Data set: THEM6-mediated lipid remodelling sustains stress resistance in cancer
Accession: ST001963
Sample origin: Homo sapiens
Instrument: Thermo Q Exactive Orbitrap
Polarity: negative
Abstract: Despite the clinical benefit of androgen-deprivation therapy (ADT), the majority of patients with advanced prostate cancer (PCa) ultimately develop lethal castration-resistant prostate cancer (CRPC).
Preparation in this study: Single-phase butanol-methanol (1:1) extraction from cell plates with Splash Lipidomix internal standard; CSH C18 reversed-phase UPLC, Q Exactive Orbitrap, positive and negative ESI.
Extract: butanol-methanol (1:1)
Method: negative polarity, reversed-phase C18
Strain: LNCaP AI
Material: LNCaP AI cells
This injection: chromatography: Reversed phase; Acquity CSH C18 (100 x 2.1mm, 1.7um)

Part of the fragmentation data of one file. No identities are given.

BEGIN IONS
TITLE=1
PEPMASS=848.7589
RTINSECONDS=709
96.9699 277
176.9362 252
194.9464 560
216.9293 153
345.9260 128
420.8269 296
438.8347 222
456.8473 999
519.9606 143
608.0059 135
END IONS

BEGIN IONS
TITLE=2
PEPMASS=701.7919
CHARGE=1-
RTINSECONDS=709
68.0709 112
80.0584 145
96.9697 999
176.9361 566
194.9467 930
302.7557 163
331.1653 133
679.8839 192
695.6724 176
END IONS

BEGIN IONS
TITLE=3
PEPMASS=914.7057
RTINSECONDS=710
96.9694 999
194.9460 633
244.7279 543
406.7245 480
439.3586 618
521.4777 558
566.7379 793
620.7684 863
806.8749 552
807.0267 524
END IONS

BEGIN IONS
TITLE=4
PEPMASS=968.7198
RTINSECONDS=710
78.9587 216
86.0872 240
96.9696 999
102.0764 295
144.0405 241
176.9348 260
194.9465 495
226.8146 297
272.8480 251
460.8166 477
540.0352 313
540.7946 292
576.8044 582
END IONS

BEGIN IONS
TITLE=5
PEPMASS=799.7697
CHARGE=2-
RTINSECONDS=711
111.9073 123
119.7882 123
129.5349 142
133.9918 140
135.3169 137
163.1883 157
176.9360 571
194.9468 999
216.9291 180
275.1548 221
537.0203 303
700.7393 500
718.7477 978
816.7191 402
1466.2740 319
END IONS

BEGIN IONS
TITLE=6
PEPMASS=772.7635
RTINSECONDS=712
78.9586 109
96.9698 619
176.9365 202
194.9473 424
424.7958 489
442.8069 986
460.8180 999
478.8283 686
558.7961 157
576.8049 198
718.1230 107
END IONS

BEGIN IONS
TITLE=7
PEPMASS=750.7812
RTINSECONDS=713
96.9696 328
159.1528 64
175.0781 73
176.9360 349
194.9470 358
198.9191 89
216.9292 301
318.8769 278
402.8134 98
420.8256 610
438.8357 370
456.8480 999
END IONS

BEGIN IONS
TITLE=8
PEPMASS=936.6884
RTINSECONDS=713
78.9586 779
96.9695 999
158.1890 585
388.0690 629
446.9125 721
825.2368 799
END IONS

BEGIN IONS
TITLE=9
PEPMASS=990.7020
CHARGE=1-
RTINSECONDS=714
75.9953 381
96.9699 405
103.0125 502
107.9916 451
256.9213 609
395.7297 564
544.7577 751
580.7768 754
582.2896 607
584.4059 584
598.7891 999
651.3099 531
END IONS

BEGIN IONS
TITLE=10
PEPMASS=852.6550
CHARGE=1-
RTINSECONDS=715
155.8811 58
305.2494 999
367.3581 271
568.0842 72
615.6609 67
END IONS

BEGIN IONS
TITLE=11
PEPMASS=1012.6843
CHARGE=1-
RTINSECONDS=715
73.0912 742
151.9173 708
488.5447 999
624.5969 934
682.7217 810
711.3117 893
744.5358 885
END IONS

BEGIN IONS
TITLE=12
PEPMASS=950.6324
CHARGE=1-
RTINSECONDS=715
73.0282 51
76.8756 61
105.9450 67
152.8840 69
227.9980 63
305.2484 999
367.3574 326
434.2180 68
852.6510 288
END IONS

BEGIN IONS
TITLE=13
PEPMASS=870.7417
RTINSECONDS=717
61.8932 170
62.9224 173
96.9696 344
176.9354 400
194.9473 447
212.1081 271
216.9281 263
264.0917 208
442.8073 872
460.8177 488
467.9333 222
478.8278 893
576.8048 999
END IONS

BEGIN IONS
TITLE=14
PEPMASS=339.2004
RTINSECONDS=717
55.0388 23
78.0371 20
81.1143 22
204.9836 23
272.2932 28
286.0540 24
302.8701 27
339.2000 999
END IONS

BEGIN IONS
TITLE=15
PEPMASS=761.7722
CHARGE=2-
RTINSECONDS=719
150.2946 164
176.9358 348
194.9463 999
215.0323 134
224.9998 139
372.3766 155
459.8958 150
467.9060 209
686.7002 176
704.7131 206
722.7188 221
740.7311 167
838.7100 923
964.6016 168
END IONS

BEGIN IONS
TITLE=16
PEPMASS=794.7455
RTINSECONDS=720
85.9056 279
96.9696 552
117.0171 254
127.1321 252
390.3120 280
464.7894 547
522.9446 248
526.7461 581
544.7570 430
562.7672 999
580.7781 942
END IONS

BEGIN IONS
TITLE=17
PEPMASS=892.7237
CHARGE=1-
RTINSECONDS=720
96.9697 547
100.9512 236
124.1448 278
194.9473 225
198.9192 259
252.2316 243
366.8135 270
454.9035 260
544.7542 364
580.7790 999
598.7953 829
END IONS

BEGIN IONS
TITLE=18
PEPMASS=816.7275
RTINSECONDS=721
69.0178 622
81.0339 636
96.9693 999
97.0523 575
155.8764 744
286.7752 825
551.4657 831
564.6987 775
584.7486 936
646.7073 738
END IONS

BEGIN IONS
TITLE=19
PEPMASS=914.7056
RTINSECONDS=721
96.9696 999
100.9568 263
171.9568 243
566.7435 382
584.7480 373
602.7551 332
620.7696 403
639.1162 313
747.9086 298
845.1102 345
END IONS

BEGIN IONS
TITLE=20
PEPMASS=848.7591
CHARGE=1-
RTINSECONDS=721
96.9695 442
194.9464 609
280.0070 126
280.2245 142
420.8233 142
438.8353 210
445.7814 127
456.8478 999
END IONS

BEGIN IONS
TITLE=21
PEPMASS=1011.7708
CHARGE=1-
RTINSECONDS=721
194.9469 29
206.1085 29
253.2142 32
255.2331 134
281.2489 999
1011.7685 150
END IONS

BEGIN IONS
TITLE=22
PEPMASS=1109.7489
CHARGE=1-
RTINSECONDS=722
255.2329 82
281.2198 66
281.2487 999
902.1605 47
1011.7690 280
END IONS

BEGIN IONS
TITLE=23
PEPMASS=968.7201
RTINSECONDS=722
69.9934 102
79.9825 134
96.9698 263
176.9354 174
194.9466 210
245.1245 137
460.8171 271
478.8317 185
485.0464 135
576.8070 999
592.0169 141
739.3887 157
761.3481 139
874.9212 143
END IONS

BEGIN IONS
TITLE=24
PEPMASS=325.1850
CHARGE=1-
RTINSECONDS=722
51.9154 5
146.9693 7
165.0977 8
183.0117 16
223.2127 8
271.9500 11
315.7483 9
325.1845 999
END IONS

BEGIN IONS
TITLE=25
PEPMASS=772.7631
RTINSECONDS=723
78.9587 106
96.9696 515
112.0916 85
174.9295 85
176.9358 199
194.9465 369
424.7971 448
442.8073 999
460.8174 834
478.8277 936
522.7775 213
538.1625 112
558.7945 372
576.8024 160
595.6652 98
678.6021 113
711.1588 106
END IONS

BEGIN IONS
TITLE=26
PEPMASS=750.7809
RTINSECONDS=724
58.9673 44
73.9910 47
87.8802 52
96.9697 441
102.0858 49
176.9362 232
194.9468 451
216.9284 268
318.8786 197
325.8279 52
336.8896 77
383.0942 60
402.8135 129
420.8269 492
438.8364 245
456.8459 999
588.6145 56
592.5106 61
602.8468 64
END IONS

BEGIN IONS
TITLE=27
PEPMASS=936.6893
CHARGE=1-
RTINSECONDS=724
78.9589 450
96.9697 999
198.9185 63
253.7234 61
272.8818 58
328.1058 55
532.1805 69
650.6715 90
668.6837 74
685.1260 60
686.7006 65
687.9136 60
752.5134 57
END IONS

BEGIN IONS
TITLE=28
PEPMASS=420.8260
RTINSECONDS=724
51.8126 129
55.5025 142
57.0224 136
67.6947 153
76.3415 175
80.9649 999
94.5393 168
94.7730 200
115.7454 216
126.1340 190
129.2288 227
188.5907 184
END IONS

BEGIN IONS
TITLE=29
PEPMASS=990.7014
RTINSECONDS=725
96.9695 481
116.0432 439
177.9357 492
356.9936 515
442.5320 441
544.7553 871
598.7874 999
885.1795 503
END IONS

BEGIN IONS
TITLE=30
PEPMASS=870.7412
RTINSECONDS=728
73.0254 192
75.8742 175
96.9697 438
176.9366 304
194.9463 422
442.8075 920
460.8198 999
478.8274 450
522.7754 202
576.8082 260
620.4276 226
END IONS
